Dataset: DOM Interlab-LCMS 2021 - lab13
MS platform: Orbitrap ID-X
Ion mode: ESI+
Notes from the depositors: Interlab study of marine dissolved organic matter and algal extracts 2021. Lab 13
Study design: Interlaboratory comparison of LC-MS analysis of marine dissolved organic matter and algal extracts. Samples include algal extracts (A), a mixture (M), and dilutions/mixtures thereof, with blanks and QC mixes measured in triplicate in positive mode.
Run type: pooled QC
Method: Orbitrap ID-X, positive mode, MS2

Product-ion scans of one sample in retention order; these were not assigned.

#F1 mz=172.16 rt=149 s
172.34 ... 63
172.32 ... 113
172.28 ... 64
172.25 ... 31
172.16 ... 89
149.12 ... 999
131.18 ... 39
131.10 ... 314
126.09 ... 413
109.21 ... 47
108.06 ... 339
93.13 ... 36
91.04 ... 46
90.03 ... 161
89.16 ... 20
73.12 ... 31
73.01 ... 63
72.12 ... 62
72.00 ... 182
67.12 ... 22
55.11 ... 28

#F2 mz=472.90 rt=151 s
469.27 ... 147
461.55 ... 151
264.14 ... 151
200.26 ... 475
173.55 ... 192
173.54 ... 999
105.66 ... 140
105.23 ... 127
79.24 ... 124
73.23 ... 133
71.54 ... 148

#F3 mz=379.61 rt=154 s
253.20 ... 33
252.34 ... 106
251.34 ... 999
250.33 ... 399
234.31 ... 65
233.31 ... 879
232.31 ... 406
223.32 ... 33
217.03 ... 31
204.28 ... 33
204.21 ... 35
173.55 ... 77
173.54 ... 146
168.01 ... 30
161.46 ... 31
152.21 ... 36
139.06 ... 28
105.14 ... 61
98.67 ... 28
95.35 ... 31
81.89 ... 28
72.99 ... 30
71.16 ... 113

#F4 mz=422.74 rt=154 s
331.49 ... 35
318.57 ... 37
173.54 ... 153
167.20 ... 130
154.80 ... 32
152.55 ... 35
150.18 ... 36
149.17 ... 999
138.60 ... 38
133.42 ... 35
127.24 ... 92
99.63 ... 33
81.05 ... 41
79.02 ... 34
74.17 ... 37
71.16 ... 127
71.09 ... 30
64.48 ... 41

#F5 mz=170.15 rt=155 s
170.26 ... 210
170.23 ... 64
170.15 ... 28
147.13 ... 74
147.11 ... 232
138.12 ... 70
129.10 ... 21
129.08 ... 281
124.09 ... 25
115.09 ... 999
97.06 ... 58
93.15 ... 76
92.14 ... 38
71.03 ... 21
55.99 ... 290

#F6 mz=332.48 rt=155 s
332.54 ... 100
309.21 ... 65
271.45 ... 37
269.13 ... 119
232.94 ... 39
207.07 ... 73
173.54 ... 116
149.21 ... 999
105.14 ... 85
99.37 ... 39
99.08 ... 130
98.91 ... 36
95.63 ... 37
90.35 ... 39
82.17 ... 38
78.48 ... 34
73.78 ... 39
73.52 ... 36
71.24 ... 33
69.88 ... 38
66.47 ... 38
64.70 ... 38
64.66 ... 36

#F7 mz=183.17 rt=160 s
183.37 ... 28
183.17 ... 22
160.13 ... 189
155.14 ... 60
142.12 ... 47
142.10 ... 135
132.10 ... 584
119.09 ... 166
114.08 ... 999
91.04 ... 110
73.01 ... 210
59.99 ... 39
57.00 ... 159

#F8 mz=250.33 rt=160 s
250.33 ... 267
232.31 ... 999
232.29 ... 41
227.18 ... 45
222.31 ... 47
217.59 ... 21
209.15 ... 110
206.30 ... 27
204.28 ... 387
204.14 ... 50
203.27 ... 75
195.28 ... 21
195.27 ... 33
186.16 ... 31
186.11 ... 79
182.28 ... 26
177.25 ... 70
176.24 ... 26
175.21 ... 33
173.55 ... 40
168.13 ... 32
163.97 ... 21
149.32 ... 22
147.19 ... 27
146.85 ... 30
124.10 ... 76
105.14 ... 293
104.15 ... 40
99.08 ... 84
95.14 ... 47

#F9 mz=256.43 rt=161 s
256.52 ... 471
239.39 ... 705
225.28 ... 25
209.27 ... 85
197.79 ... 27
195.32 ... 46
191.86 ... 23
177.29 ... 67
175.27 ... 133
173.54 ... 41
151.25 ... 43
142.96 ... 26
133.22 ... 532
126.91 ... 30
121.39 ... 27
89.15 ... 999
88.16 ... 28
86.62 ... 28
84.14 ... 32
77.48 ... 26
70.06 ... 28
60.10 ... 39
57.13 ... 51

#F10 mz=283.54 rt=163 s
283.54 ... 999
283.51 ... 242
279.22 ... 64
254.27 ... 60
252.11 ... 57
241.14 ... 64
239.39 ... 364
237.11 ... 75
232.13 ... 126
227.12 ... 71
173.55 ... 106
173.54 ... 156
135.25 ... 159
121.22 ... 108
109.21 ... 226
95.18 ... 462
89.15 ... 200
83.17 ... 169
81.15 ... 359
71.16 ... 121
69.14 ... 234
67.12 ... 176
57.13 ... 196

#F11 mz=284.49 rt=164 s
284.58 ... 999
284.55 ... 131
284.48 ... 43
278.62 ... 42
239.39 ... 259
227.72 ... 39
173.54 ... 111
173.01 ... 40
142.91 ... 39
141.38 ... 39
134.00 ... 38
133.22 ... 89
109.21 ... 49
91.74 ... 38
89.15 ... 200
81.15 ... 73
78.40 ... 37
64.10 ... 32
57.13 ... 43
56.40 ... 38

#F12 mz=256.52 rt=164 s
256.52 ... 583
240.39 ... 46
240.27 ... 30
239.39 ... 669
224.20 ... 29
215.04 ... 28
209.27 ... 78
195.32 ... 35
188.10 ... 30
181.05 ... 27
177.29 ... 105
175.27 ... 108
173.54 ... 48
156.17 ... 36
156.02 ... 30
151.25 ... 77
146.85 ... 41
133.22 ... 544
130.24 ... 34
95.18 ... 64
94.22 ... 31
90.15 ... 31
89.15 ... 999
83.43 ... 31
82.87 ... 29
81.15 ... 52
63.03 ... 32
